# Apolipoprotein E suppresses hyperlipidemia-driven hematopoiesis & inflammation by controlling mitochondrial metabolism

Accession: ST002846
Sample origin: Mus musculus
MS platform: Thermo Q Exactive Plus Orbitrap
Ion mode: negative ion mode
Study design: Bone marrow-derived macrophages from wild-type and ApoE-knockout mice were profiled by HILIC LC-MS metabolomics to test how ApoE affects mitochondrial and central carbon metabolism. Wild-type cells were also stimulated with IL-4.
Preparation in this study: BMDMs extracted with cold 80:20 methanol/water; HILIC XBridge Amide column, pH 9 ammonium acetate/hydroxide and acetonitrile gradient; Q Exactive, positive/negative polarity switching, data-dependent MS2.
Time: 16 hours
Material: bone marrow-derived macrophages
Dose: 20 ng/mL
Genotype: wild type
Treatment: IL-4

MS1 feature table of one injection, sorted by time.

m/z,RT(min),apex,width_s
365.983,9.28,2.4e5,20
304.963,9.28,2.2e5,135
222.982,9.28,2.2e5,24
62.187,9.28,1.3e5,36
469.065,9.31,6.9e5,150
141.800,9.31,6.8e5,18
217.034,9.31,5.8e5,7
718.051,9.31,2.9e5,67
117.260,9.31,2.7e5,145
232.979,9.31,1.3e5,8
305.038,9.34,1.1e6,104
387.047,9.34,1.0e6,49
223.029,9.34,9.7e5,150
187.098,9.34,8.0e5,8
785.024,9.34,6.1e5,44
469.058,9.34,5.4e5,42
304.820,9.34,3.6e5,20
209.080,9.34,3.1e5,8
551.067,9.34,2.9e5,11
283.029,9.34,2.2e5,23
838.553,9.36,1.3e6,47
223.110,9.36,4.1e5,104
633.093,9.36,2.6e5,8
88.564,9.36,2.0e5,86
88.562,9.36,1.8e5,80
136.992,9.36,1.7e5,13
674.042,9.39,1.1e6,64
879.554,9.39,8.2e5,37
744.523,9.39,3.6e5,28
387.231,9.39,2.8e5,96
117.019,9.39,2.6e5,26
135.020,9.39,2.4e5,26
112.923,9.39,1.4e5,10
897.505,9.42,2.7e5,145
757.551,9.42,1.9e5,28
703.522,9.42,1.8e5,10
468.653,9.42,1.8e5,23
715.545,9.44,9.0e5,46
141.000,9.44,7.7e5,18
468.995,9.44,7.5e5,145
826.025,9.44,5.1e5,50
241.012,9.44,4.8e5,8
155.033,9.44,2.9e5,126
74.025,9.44,1.4e5,15
96.758,9.47,4.1e5,147
468.985,9.47,2.9e5,26
201.026,9.47,1.9e5,31
137.761,9.47,1.4e5,29
880.055,9.50,9.2e5,73
305.166,9.50,3.9e5,96
386.987,9.50,2.9e5,39
386.241,9.50,2.0e5,20
469.303,9.50,1.8e5,64
133.052,9.50,1.7e5,10
797.550,9.52,1.2e6,49
143.023,9.52,4.7e5,101
703.020,9.52,4.5e5,18
222.897,9.52,4.4e5,46
222.932,9.52,3.3e5,24
386.746,9.52,3.0e5,59
61.339,9.52,1.9e5,57
68.014,9.52,1.6e5,23
61.227,9.55,1.3e6,78
167.021,9.55,5.3e5,7
469.003,9.55,5.0e5,55
554.042,9.55,4.5e5,37
386.818,9.55,2.6e5,106
115.040,9.55,1.9e5,20
733.019,9.55,1.7e5,10
691.191,9.55,1.7e5,83
140.998,9.58,1.2e6,24
82.003,9.58,5.2e5,8
141.362,9.58,5.2e5,70
223.005,9.58,4.3e5,11
826.526,9.58,3.3e5,34
128.005,9.58,1.4e5,26
245.043,9.61,1.1e6,8
140.240,9.61,6.7e5,44
223.145,9.61,4.8e5,78
805.034,9.61,3.6e5,23
141.800,9.63,5.7e5,16
211.083,9.63,2.8e5,11
141.843,9.63,1.9e5,55
223.004,9.66,4.4e5,15
134.048,9.66,2.3e5,29
173.082,9.69,6.6e5,7
82.003,9.69,5.4e5,8
158.910,9.69,3.3e5,26
469.408,9.69,1.7e5,31
468.753,9.69,1.4e5,21
764.041,9.71,6.8e5,13
145.965,9.71,3.2e5,10
305.086,9.71,2.2e5,13
798.553,9.71,2.1e5,23
542.962,9.71,1.5e5,13
238.994,9.74,1.2e6,59
600.032,9.74,1.1e6,15
141.028,9.74,9.7e5,33
387.006,9.74,7.1e5,18
103.040,9.74,1.8e5,18
